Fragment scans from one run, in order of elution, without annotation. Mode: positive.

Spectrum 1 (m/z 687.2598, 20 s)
127.039; 2
136.075; 12
145.049; 5
165.054; 25
166.057; 3
182.081; 100
183.084; 12
224.090; 5
308.112; 2
326.124; 4
344.134; 23
345.138; 4
348.072; 3

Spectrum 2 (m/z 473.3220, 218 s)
175.149; 5
200.123; 6
217.150; 10
260.113; 13
280.226; 27
296.219; 19
297.225; 9
298.235; 36
299.241; 7
314.234; 48
315.226; 7
316.248; 100
317.253; 13
457.326; 15
458.331; 5
473.321; 59

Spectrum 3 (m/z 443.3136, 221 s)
170.119; 3
175.150; 3
187.144; 4
239.167; 3
278.210; 11
279.209; 4
280.228; 6
281.233; 4
296.223; 51
297.223; 7
298.236; 4
314.232; 100
315.238; 16
316.246; 26
317.249; 5
383.288; 51
384.293; 13
385.306; 12
386.311; 3
427.311; 3
443.313; 64

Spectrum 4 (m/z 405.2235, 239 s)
60.046; 5
88.040; 5
106.050; 19
149.134; 11
208.169; 16
231.160; 7
236.164; 100
237.166; 11
254.175; 57
255.173; 6
264.161; 5
272.182; 9
282.168; 17
283.172; 4
300.181; 23
387.213; 4

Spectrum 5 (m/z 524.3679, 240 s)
308.184; 10
309.190; 4
310.194; 4
322.203; 5
405.272; 100
406.274; 17
407.288; 21
408.286; 7
423.284; 8

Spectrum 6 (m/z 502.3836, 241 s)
280.226; 11
281.232; 2
298.236; 11
299.238; 3
316.248; 82
317.251; 17
385.305; 100
386.309; 23
387.312; 3

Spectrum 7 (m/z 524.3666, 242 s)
296.181; 3
308.182; 9
310.198; 8
322.196; 2
324.214; 2
405.272; 100
406.273; 22
407.288; 58
408.290; 16
423.286; 5
425.299; 3

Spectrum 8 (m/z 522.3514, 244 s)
296.183; 2
308.182; 13
309.186; 2
322.198; 4
405.272; 100
406.275; 28
407.279; 3
423.283; 5

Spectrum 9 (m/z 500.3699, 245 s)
278.213; 7
296.223; 26
297.223; 4
314.232; 100
315.235; 18
316.238; 3
383.290; 83
384.295; 27
385.303; 5

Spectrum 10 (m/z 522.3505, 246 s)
296.182; 3
308.183; 11
309.186; 2
322.198; 2
405.272; 100
406.276; 28
407.286; 5
423.278; 4

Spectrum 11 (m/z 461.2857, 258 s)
121.103; 4
135.114; 3
145.101; 4
147.118; 4
163.112; 3
177.126; 3
239.180; 4
247.207; 4
257.189; 7
265.215; 8
275.201; 38
276.203; 8
293.211; 100
294.214; 21
304.227; 9
305.210; 3
311.221; 27
312.225; 7
322.238; 11
340.248; 5
350.232; 10
368.244; 12

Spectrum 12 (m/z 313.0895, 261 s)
92.050; 11
108.045; 38
110.061; 3
125.059; 4
127.048; 4
130.999; 2
141.051; 4
149.053; 3
154.060; 14
155.069; 7
156.011; 43
156.077; 100
157.014; 3
157.077; 8
159.067; 3
173.057; 10
174.060; 3
218.021; 7
230.080; 5
245.101; 17
246.109; 2
311.082; 30

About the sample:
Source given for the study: food metagenome
MS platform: maXis
Study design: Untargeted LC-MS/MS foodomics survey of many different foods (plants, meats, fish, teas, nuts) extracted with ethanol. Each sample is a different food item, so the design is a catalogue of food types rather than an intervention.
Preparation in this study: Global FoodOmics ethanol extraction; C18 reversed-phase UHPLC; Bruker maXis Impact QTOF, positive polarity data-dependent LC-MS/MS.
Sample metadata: extract: ethanol; material: wax worm (center piece); food type: Worm; setting: food; method: C18 RP-UHPLC, positive mode, Bruker maXis Impact
Title: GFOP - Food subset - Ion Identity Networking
